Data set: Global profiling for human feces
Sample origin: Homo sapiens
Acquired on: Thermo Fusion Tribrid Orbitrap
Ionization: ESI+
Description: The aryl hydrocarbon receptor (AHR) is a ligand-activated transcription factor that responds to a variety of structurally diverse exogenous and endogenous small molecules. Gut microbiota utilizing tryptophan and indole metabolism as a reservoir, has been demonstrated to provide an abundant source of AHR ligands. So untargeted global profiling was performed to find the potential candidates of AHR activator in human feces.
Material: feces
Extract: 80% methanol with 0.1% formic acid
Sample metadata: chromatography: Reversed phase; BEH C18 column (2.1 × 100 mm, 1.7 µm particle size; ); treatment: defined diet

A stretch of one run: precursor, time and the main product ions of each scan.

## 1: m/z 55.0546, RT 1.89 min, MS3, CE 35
| m/z | rel. int. |
|---|---|
| 51.4333 | 85 |
| 52.3863 | 96 |
| 52.5874 | 97 |
| 52.6724 | 88 |
| 53.0265 | 96 |
| 53.4012 | 100 |
| 53.4795 | 96 |

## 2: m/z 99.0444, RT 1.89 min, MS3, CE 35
| m/z | rel. int. |
|---|---|
| 53.0389 | 100 |
| 56.5183 | 83 |
| 62.3566 | 79 |
| 92.3426 | 77 |

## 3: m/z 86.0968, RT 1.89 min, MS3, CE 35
| m/z | rel. int. |
|---|---|
| 50.3820 | 16 |
| 54.4576 | 15 |
| 56.4840 | 22 |
| 71.6003 | 18 |
| 79.9493 | 16 |
| 80.5247 | 18 |
| 86.0965 | 100 |

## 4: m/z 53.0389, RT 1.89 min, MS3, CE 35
| m/z | rel. int. |
|---|---|
| 50.2437 | 100 |
| 50.8336 | 87 |

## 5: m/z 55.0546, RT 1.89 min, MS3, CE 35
| m/z | rel. int. |
|---|---|
| 50.9306 | 97 |
| 51.1079 | 88 |
| 51.3484 | 99 |
| 51.3882 | 89 |
| 51.7852 | 96 |
| 51.7910 | 94 |
| 52.8349 | 100 |
| 53.2011 | 91 |

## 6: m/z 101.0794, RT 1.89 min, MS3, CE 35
| m/z | rel. int. |
|---|---|
| 58.4533 | 55 |
| 60.3262 | 49 |
| 60.6718 | 48 |
| 63.4664 | 47 |
| 64.2834 | 53 |
| 67.2890 | 50 |
| 68.8314 | 49 |
| 71.4035 | 50 |
| 79.2765 | 48 |
| 80.5622 | 53 |
| 87.6829 | 52 |
| 96.2074 | 48 |
| 98.7569 | 48 |
| 101.0792 | 100 |

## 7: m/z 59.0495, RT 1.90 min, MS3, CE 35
| m/z | rel. int. |
|---|---|
| 52.1283 | 95 |
| 52.9497 | 99 |
| 53.2443 | 78 |
| 53.6352 | 84 |
| 54.5692 | 75 |
| 54.9536 | 77 |
| 55.3980 | 99 |
| 55.6251 | 100 |
| 57.3041 | 89 |
| 57.3736 | 99 |

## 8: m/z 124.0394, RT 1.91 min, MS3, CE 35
| m/z | rel. int. |
|---|---|
| 53.0390 | 5 |
| 78.0341 | 27 |
| 80.0497 | 45 |
| 96.0449 | 11 |
| 98.4499 | 3 |
| 114.2596 | 3 |
| 124.0395 | 100 |

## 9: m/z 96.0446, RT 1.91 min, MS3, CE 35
| m/z | rel. int. |
|---|---|
| 54.5330 | 2 |
| 68.0499 | 8 |
| 77.6599 | 3 |
| 78.0342 | 15 |
| 96.0446 | 100 |

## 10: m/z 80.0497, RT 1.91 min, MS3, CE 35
| m/z | rel. int. |
|---|---|
| 53.0389 | 16 |
| 80.0497 | 100 |

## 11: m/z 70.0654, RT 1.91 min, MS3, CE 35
| m/z | rel. int. |
|---|---|
| 66.5494 | 14 |
| 70.0657 | 100 |

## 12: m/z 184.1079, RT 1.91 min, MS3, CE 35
| m/z | rel. int. |
|---|---|
| 87.4733 | 36 |
| 114.3753 | 30 |
| 122.5907 | 32 |
| 138.1037 | 100 |
| 148.1765 | 56 |
| 178.2912 | 61 |

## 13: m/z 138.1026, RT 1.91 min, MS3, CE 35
| m/z | rel. int. |
|---|---|
| 56.5675 | 8 |
| 63.6255 | 9 |
| 69.0447 | 10 |
| 70.0654 | 100 |
| 95.0606 | 28 |
| 96.0808 | 9 |
| 97.3794 | 7 |
| 108.3786 | 7 |
| 110.1485 | 8 |
| 138.1026 | 30 |

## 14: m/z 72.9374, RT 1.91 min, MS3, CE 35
| m/z | rel. int. |
|---|---|
| 55.9348 | 42 |
| 62.6411 | 12 |
| 72.9374 | 100 |

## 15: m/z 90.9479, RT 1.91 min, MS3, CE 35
| m/z | rel. int. |
|---|---|
| 72.9376 | 100 |
| 88.6895 | 49 |

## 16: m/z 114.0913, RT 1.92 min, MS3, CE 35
| m/z | rel. int. |
|---|---|
| 50.0474 | 99 |
| 53.4011 | 98 |
| 55.6864 | 90 |
| 62.4842 | 93 |
| 63.5303 | 97 |
| 64.0844 | 95 |
| 69.3570 | 91 |
| 69.4640 | 91 |
| 72.0266 | 93 |
| 74.8317 | 93 |
| 79.5240 | 93 |
| 81.1277 | 100 |
| 87.3162 | 99 |
| 111.7647 | 96 |

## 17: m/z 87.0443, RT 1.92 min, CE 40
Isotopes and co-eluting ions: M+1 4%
| m/z | rel. int. |
|---|---|
| 69.0340 | 1 |
| 87.0444 | 100 |

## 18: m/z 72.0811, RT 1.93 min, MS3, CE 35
| m/z | rel. int. |
|---|---|
| 55.0548 | 7 |
| 56.0497 | 15 |
| 57.0576 | 16 |
| 70.0654 | 20 |
| 72.0810 | 100 |

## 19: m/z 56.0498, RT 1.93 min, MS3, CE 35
| m/z | rel. int. |
|---|---|
| 56.0499 | 100 |

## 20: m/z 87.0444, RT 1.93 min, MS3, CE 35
| m/z | rel. int. |
|---|---|
| 53.0572 | 82 |
| 57.1862 | 79 |
| 58.8685 | 90 |
| 60.4579 | 86 |
| 61.4512 | 83 |
| 61.9296 | 83 |
| 62.4787 | 86 |
| 70.3484 | 89 |
| 73.1077 | 81 |
| 73.6364 | 94 |
| 75.0851 | 97 |
| 75.5357 | 98 |
| 83.0840 | 85 |
| 84.0628 | 100 |

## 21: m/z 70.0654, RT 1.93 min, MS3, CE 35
| m/z | rel. int. |
|---|---|
| 56.9412 | 5 |
| 63.8065 | 4 |
| 70.0654 | 100 |

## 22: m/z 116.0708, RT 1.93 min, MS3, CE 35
| m/z | rel. int. |
|---|---|
| 55.9332 | 73 |
| 60.5093 | 100 |
| 67.2014 | 81 |
| 67.6458 | 74 |
| 68.5380 | 96 |
| 69.4561 | 84 |
| 72.3283 | 80 |
| 75.6521 | 81 |
| 77.8984 | 75 |
| 81.4676 | 75 |
| 95.5597 | 81 |
| 96.3128 | 78 |
| 96.9797 | 75 |
| 97.9474 | 75 |

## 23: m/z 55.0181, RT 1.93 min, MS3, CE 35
| m/z | rel. int. |
|---|---|
| 53.4082 | 100 |

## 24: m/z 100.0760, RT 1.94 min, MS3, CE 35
| m/z | rel. int. |
|---|---|
| 51.4331 | 4 |
| 55.0546 | 9 |
| 56.0498 | 47 |
| 60.9099 | 5 |
| 72.0813 | 4 |
| 79.8339 | 4 |
| 82.0658 | 10 |
| 100.0759 | 100 |

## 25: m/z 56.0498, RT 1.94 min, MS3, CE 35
| m/z | rel. int. |
|---|---|
| 50.8538 | 12 |
| 52.0073 | 11 |
| 52.0891 | 10 |
| 52.9806 | 11 |
| 54.1899 | 14 |
| 56.0498 | 100 |

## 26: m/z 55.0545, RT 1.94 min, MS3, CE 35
| m/z | rel. int. |
|---|---|
| 50.7047 | 100 |

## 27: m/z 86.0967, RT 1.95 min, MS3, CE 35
| m/z | rel. int. |
|---|---|
| 63.8768 | 100 |

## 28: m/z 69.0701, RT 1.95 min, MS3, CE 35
| m/z | rel. int. |
|---|---|
| 62.3080 | 99 |
| 66.2892 | 100 |

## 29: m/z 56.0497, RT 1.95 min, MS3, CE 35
| m/z | rel. int. |
|---|---|
| 50.3650 | 100 |
| 51.8011 | 66 |

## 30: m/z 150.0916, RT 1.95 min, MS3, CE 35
| m/z | rel. int. |
|---|---|
| 58.5683 | 6 |
| 99.5971 | 8 |
| 108.0448 | 16 |
| 150.0915 | 100 |

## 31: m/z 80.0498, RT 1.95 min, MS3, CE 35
| m/z | rel. int. |
|---|---|
| 52.5005 | 42 |
| 53.0390 | 77 |
| 80.0494 | 100 |

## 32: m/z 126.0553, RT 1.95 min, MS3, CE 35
| m/z | rel. int. |
|---|---|
| 55.1618 | 100 |
| 67.1312 | 88 |
| 108.0450 | 96 |

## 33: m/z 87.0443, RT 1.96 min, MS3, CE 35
| m/z | rel. int. |
|---|---|
| 55.0553 | 65 |
| 56.2860 | 63 |
| 56.4835 | 67 |
| 56.6725 | 69 |
| 59.6137 | 60 |
| 61.1689 | 67 |
| 66.4482 | 66 |
| 67.4328 | 100 |
| 73.9118 | 60 |
| 74.2450 | 74 |
| 75.7481 | 64 |

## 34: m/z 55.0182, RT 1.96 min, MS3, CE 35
| m/z | rel. int. |
|---|---|
| 50.8498 | 98 |
| 52.8095 | 100 |
| 53.4904 | 96 |

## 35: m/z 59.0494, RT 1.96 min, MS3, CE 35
| m/z | rel. int. |
|---|---|
| 50.2105 | 79 |
| 51.7880 | 100 |
| 52.4912 | 94 |
| 55.9351 | 73 |

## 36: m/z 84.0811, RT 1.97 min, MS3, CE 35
| m/z | rel. int. |
|---|---|
| 55.0546 | 7 |
| 55.4213 | 1 |
| 56.0497 | 45 |
| 67.0546 | 3 |
| 69.0580 | 2 |
| 72.3279 | 2 |
| 82.0657 | 8 |
| 84.0810 | 100 |

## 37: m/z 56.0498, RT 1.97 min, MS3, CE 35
| m/z | rel. int. |
|---|---|
| 51.1495 | 99 |
| 56.0498 | 100 |

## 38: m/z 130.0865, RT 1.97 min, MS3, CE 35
| m/z | rel. int. |
|---|---|
| 66.6098 | 100 |
| 84.0801 | 99 |
| 104.1242 | 98 |
| 126.4968 | 81 |

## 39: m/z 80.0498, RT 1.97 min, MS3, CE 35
| m/z | rel. int. |
|---|---|
| 53.0389 | 15 |
| 80.0497 | 100 |

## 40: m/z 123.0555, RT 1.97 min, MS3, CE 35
| m/z | rel. int. |
|---|---|
| 50.7300 | 14 |
| 61.7320 | 16 |
| 78.0338 | 20 |
| 80.0500 | 98 |
| 100.2905 | 15 |
| 113.7106 | 16 |
| 115.8202 | 14 |
| 123.0553 | 100 |

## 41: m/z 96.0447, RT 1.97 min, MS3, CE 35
| m/z | rel. int. |
|---|---|
| 50.4289 | 10 |
| 68.3778 | 10 |
| 78.0344 | 33 |
| 96.0445 | 100 |

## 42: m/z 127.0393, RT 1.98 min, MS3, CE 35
| m/z | rel. int. |
|---|---|
| 53.0389 | 11 |
| 55.0181 | 3 |
| 63.5001 | 2 |
| 72.9942 | 2 |
| 86.5967 | 2 |
| 109.0289 | 9 |
| 127.0389 | 100 |

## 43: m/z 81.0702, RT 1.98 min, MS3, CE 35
| m/z | rel. int. |
|---|---|
| 53.0389 | 100 |
| 53.3948 | 13 |
| 74.1849 | 13 |
| 77.0391 | 19 |
| 79.0549 | 73 |
| 81.0699 | 74 |

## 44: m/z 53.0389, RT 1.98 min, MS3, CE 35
| m/z | rel. int. |
|---|---|
| 51.0233 | 100 |
| 53.0390 | 72 |

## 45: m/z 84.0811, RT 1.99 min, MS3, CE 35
| m/z | rel. int. |
|---|---|
| 55.0545 | 5 |
| 56.0497 | 45 |
| 67.0548 | 2 |
| 82.0656 | 8 |
| 84.0810 | 100 |

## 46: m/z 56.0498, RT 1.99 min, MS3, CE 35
| m/z | rel. int. |
|---|---|
| 51.5817 | 91 |
| 53.0388 | 92 |
| 53.1911 | 100 |
| 53.6261 | 96 |

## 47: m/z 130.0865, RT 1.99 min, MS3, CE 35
| m/z | rel. int. |
|---|---|
| 53.8849 | 65 |
| 84.0821 | 100 |

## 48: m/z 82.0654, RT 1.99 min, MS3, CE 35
| m/z | rel. int. |
|---|---|
| 52.4249 | 34 |
| 55.0547 | 100 |
| 82.0653 | 86 |

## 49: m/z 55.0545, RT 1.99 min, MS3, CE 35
| m/z | rel. int. |
|---|---|
| 50.6882 | 98 |
| 51.2245 | 96 |
| 52.2288 | 100 |
| 53.3269 | 92 |

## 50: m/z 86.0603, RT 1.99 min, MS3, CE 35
| m/z | rel. int. |
|---|---|
| 58.0656 | 100 |
| 61.4686 | 58 |
| 82.0324 | 59 |

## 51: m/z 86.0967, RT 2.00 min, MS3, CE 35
| m/z | rel. int. |
|---|---|
| 66.5200 | 88 |
| 68.4000 | 100 |
| 86.0950 | 89 |

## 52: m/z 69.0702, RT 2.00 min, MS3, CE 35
| m/z | rel. int. |
|---|---|
| 52.1635 | 88 |
| 53.7607 | 100 |
| 54.1936 | 78 |
| 55.5691 | 86 |
| 56.9474 | 86 |
| 57.3095 | 95 |
| 57.8899 | 77 |
| 59.3436 | 91 |
| 60.8648 | 97 |
| 61.4287 | 91 |
| 61.9058 | 91 |
| 63.8802 | 77 |
| 65.0562 | 84 |
| 65.7606 | 85 |

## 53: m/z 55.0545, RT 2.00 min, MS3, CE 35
| m/z | rel. int. |
|---|---|
| 52.1599 | 82 |
| 52.5406 | 100 |

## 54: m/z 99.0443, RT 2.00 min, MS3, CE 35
| m/z | rel. int. |
|---|---|
| 52.2537 | 92 |
| 55.9517 | 91 |
| 58.3336 | 99 |
| 58.5796 | 90 |
| 59.9901 | 100 |
| 67.7454 | 97 |
| 70.5437 | 90 |
| 74.8692 | 90 |
| 78.0047 | 95 |
| 80.7014 | 88 |
| 88.1081 | 90 |
| 88.8625 | 95 |
| 89.3998 | 89 |
| 95.3831 | 92 |

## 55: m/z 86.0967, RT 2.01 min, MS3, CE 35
| m/z | rel. int. |
|---|---|
| 71.8339 | 19 |
| 80.1152 | 22 |
| 86.0968 | 100 |

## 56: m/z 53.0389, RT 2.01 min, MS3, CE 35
| m/z | rel. int. |
|---|---|
| 51.0383 | 100 |

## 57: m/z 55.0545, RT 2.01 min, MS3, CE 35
| m/z | rel. int. |
|---|---|
| 51.4093 | 100 |
| 52.9181 | 94 |

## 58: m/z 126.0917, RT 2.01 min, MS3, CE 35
| m/z | rel. int. |
|---|---|
| 55.0547 | 55 |
| 56.0497 | 52 |
| 84.7995 | 28 |
| 98.0972 | 100 |
| 118.9219 | 34 |

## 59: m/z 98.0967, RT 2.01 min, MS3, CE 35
| m/z | rel. int. |
|---|---|
| 55.5942 | 24 |
| 98.0968 | 100 |

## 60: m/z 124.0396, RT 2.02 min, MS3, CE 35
| m/z | rel. int. |
|---|---|
| 50.9292 | 4 |
| 78.0339 | 32 |
| 80.0497 | 45 |
| 96.0447 | 12 |
| 102.4329 | 3 |
| 124.0392 | 100 |

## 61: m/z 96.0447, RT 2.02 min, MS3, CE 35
| m/z | rel. int. |
|---|---|
| 64.9196 | 3 |
| 68.0500 | 10 |
| 78.0339 | 17 |
| 96.0445 | 100 |

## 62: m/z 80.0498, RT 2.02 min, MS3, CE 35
| m/z | rel. int. |
|---|---|
| 50.3825 | 2 |
| 53.0389 | 16 |
| 66.0685 | 2 |
| 80.0497 | 100 |

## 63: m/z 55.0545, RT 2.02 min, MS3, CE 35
| m/z | rel. int. |
|---|---|
| 50.2210 | 77 |
| 50.3403 | 100 |
| 53.3378 | 89 |

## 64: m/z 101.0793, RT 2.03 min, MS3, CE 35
| m/z | rel. int. |
|---|---|
| 50.1110 | 46 |
| 51.1780 | 49 |
| 51.3009 | 50 |
| 55.5409 | 43 |
| 55.6959 | 43 |
| 57.4489 | 45 |
| 63.3727 | 47 |
| 71.0330 | 49 |
| 76.4607 | 43 |
| 86.9647 | 46 |
| 87.6379 | 47 |
| 94.0729 | 44 |
| 96.3814 | 45 |
| 101.0791 | 100 |

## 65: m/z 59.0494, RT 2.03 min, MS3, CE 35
| m/z | rel. int. |
|---|---|
| 54.0782 | 100 |

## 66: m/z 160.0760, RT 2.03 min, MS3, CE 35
| m/z | rel. int. |
|---|---|
| 66.7529 | 44 |
| 76.3604 | 39 |
| 77.3338 | 45 |
| 123.7822 | 47 |
| 148.1839 | 61 |
| 160.0761 | 100 |

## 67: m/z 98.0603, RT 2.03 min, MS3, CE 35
| m/z | rel. int. |
|---|---|
| 58.4725 | 83 |
| 69.0337 | 100 |
| 74.4981 | 82 |

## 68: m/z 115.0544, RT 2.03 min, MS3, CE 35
| m/z | rel. int. |
|---|---|
| 85.0889 | 18 |
| 87.1455 | 14 |
| 115.0539 | 100 |

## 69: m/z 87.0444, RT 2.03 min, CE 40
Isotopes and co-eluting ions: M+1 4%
| m/z | rel. int. |
|---|---|
| 69.0339 | 2 |
| 87.0444 | 100 |

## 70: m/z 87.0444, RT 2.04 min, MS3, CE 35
| m/z | rel. int. |
|---|---|
| 50.9595 | 95 |
| 52.7150 | 83 |
| 54.8667 | 86 |
| 55.6015 | 92 |
| 57.3494 | 82 |
| 57.3566 | 84 |
| 58.9808 | 85 |
| 62.1140 | 82 |
| 62.3454 | 93 |
| 63.6157 | 85 |
| 65.5766 | 84 |
| 73.1687 | 83 |
| 76.3289 | 82 |
| 79.5848 | 100 |

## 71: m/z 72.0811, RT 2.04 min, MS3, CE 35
| m/z | rel. int. |
|---|---|
| 55.0544 | 7 |
| 56.0498 | 13 |
| 56.0550 | 2 |
| 57.0575 | 15 |
| 57.4330 | 1 |
| 70.0654 | 19 |
| 72.0810 | 100 |

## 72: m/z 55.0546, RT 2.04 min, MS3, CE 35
| m/z | rel. int. |
|---|---|
| 54.4655 | 100 |

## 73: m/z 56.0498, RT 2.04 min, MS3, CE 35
| m/z | rel. int. |
|---|---|
| 52.3165 | 22 |
| 56.0499 | 100 |

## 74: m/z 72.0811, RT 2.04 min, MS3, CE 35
| m/z | rel. int. |
|---|---|
| 60.1080 | 8 |
| 60.1175 | 8 |
| 72.0809 | 100 |

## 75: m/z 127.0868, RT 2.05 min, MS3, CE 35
| m/z | rel. int. |
|---|---|
| 55.2333 | 16 |
| 59.0493 | 100 |
| 71.8574 | 14 |
| 79.4214 | 17 |
| 99.0560 | 94 |
| 127.0874 | 55 |

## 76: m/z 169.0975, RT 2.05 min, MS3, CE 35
| m/z | rel. int. |
|---|---|
| 59.0495 | 19 |
| 71.0881 | 3 |
| 74.8132 | 3 |
| 92.8048 | 4 |
| 99.0555 | 41 |
| 112.0393 | 7 |
| 127.0867 | 100 |
| 169.0985 | 4 |

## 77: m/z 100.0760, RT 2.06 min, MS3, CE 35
| m/z | rel. int. |
|---|---|
| 55.0543 | 9 |
| 56.0498 | 49 |
| 72.0805 | 5 |
| 82.0649 | 8 |
| 100.0758 | 100 |

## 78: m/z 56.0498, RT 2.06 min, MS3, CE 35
| m/z | rel. int. |
|---|---|
| 51.0342 | 11 |
| 51.1304 | 10 |
| 51.7055 | 11 |
| 51.7930 | 11 |
| 52.6315 | 10 |
| 54.4015 | 11 |
| 56.0498 | 100 |

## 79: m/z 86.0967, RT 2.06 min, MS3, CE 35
| m/z | rel. int. |
|---|---|
| 51.9803 | 74 |
| 53.2976 | 72 |
| 54.5620 | 82 |
| 55.2692 | 85 |
| 57.9931 | 78 |
| 58.7228 | 77 |
| 65.7415 | 81 |
| 74.2463 | 82 |
| 74.3382 | 71 |
| 74.3605 | 73 |
| 77.6753 | 84 |
| 78.7262 | 80 |
| 82.3496 | 83 |
| 86.0960 | 100 |

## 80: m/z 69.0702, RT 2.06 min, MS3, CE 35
| m/z | rel. int. |
|---|---|
| 50.4232 | 73 |
| 51.1703 | 79 |
| 53.1110 | 73 |
| 53.7584 | 71 |
| 54.4638 | 72 |
| 56.4800 | 76 |
| 56.9447 | 69 |
| 58.5049 | 66 |
| 58.6245 | 73 |
| 59.4671 | 96 |
| 60.8475 | 68 |
| 63.9884 | 91 |
| 65.2137 | 67 |
| 65.4960 | 100 |

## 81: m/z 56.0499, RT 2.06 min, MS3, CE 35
| m/z | rel. int. |
|---|---|
| 52.7759 | 75 |
| 54.2132 | 100 |

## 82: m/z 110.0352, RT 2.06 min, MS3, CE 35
| m/z | rel. int. |
|---|---|
| 55.0294 | 100 |
| 62.4042 | 3 |
| 82.0401 | 24 |
| 84.6050 | 3 |
| 110.0350 | 51 |

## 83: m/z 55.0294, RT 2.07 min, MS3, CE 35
| m/z | rel. int. |
|---|---|
| 50.1471 | 39 |
| 50.7579 | 42 |
| 51.6061 | 42 |
| 52.6294 | 44 |
| 55.0293 | 100 |

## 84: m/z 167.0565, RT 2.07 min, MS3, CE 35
| m/z | rel. int. |
|---|---|
| 52.5742 | 25 |
| 110.0353 | 100 |
| 143.2936 | 29 |
| 148.1807 | 33 |
| 167.0584 | 34 |

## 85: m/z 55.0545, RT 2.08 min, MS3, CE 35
| m/z | rel. int. |
|---|---|
| 50.3297 | 88 |
| 50.3352 | 73 |
| 50.9006 | 77 |
| 52.4398 | 100 |
| 52.8196 | 79 |
| 53.0552 | 98 |

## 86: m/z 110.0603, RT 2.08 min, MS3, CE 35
| m/z | rel. int. |
|---|---|
| 54.9204 | 4 |
| 55.0546 | 4 |
| 67.0422 | 10 |
| 82.0654 | 19 |
| 110.0604 | 100 |

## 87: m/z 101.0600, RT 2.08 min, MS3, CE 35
| m/z | rel. int. |
|---|---|
| 55.0547 | 100 |
| 56.7265 | 54 |
| 87.7996 | 67 |

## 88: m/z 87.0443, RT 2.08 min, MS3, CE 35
| m/z | rel. int. |
|---|---|
| 54.3960 | 100 |
| 66.4820 | 95 |
| 84.3885 | 86 |

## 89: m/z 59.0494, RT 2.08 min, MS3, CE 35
| m/z | rel. int. |
|---|---|
| 51.1787 | 100 |
| 52.0155 | 83 |
| 55.6519 | 91 |

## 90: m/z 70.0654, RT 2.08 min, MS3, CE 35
| m/z | rel. int. |
|---|---|
| 53.1901 | 43 |
| 58.8655 | 48 |
| 59.0788 | 38 |
| 61.5401 | 46 |
| 62.6079 | 40 |
| 63.5461 | 44 |
| 63.9539 | 50 |
| 64.7700 | 48 |
| 65.4782 | 51 |
| 68.4897 | 42 |
| 70.0652 | 100 |

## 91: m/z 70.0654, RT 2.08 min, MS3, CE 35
| m/z | rel. int. |
|---|---|
| 52.2522 | 3 |
| 52.3024 | 4 |
| 54.8952 | 4 |
| 55.9497 | 4 |
| 57.1046 | 3 |
| 58.1466 | 4 |
| 58.5703 | 3 |
| 70.0653 | 100 |
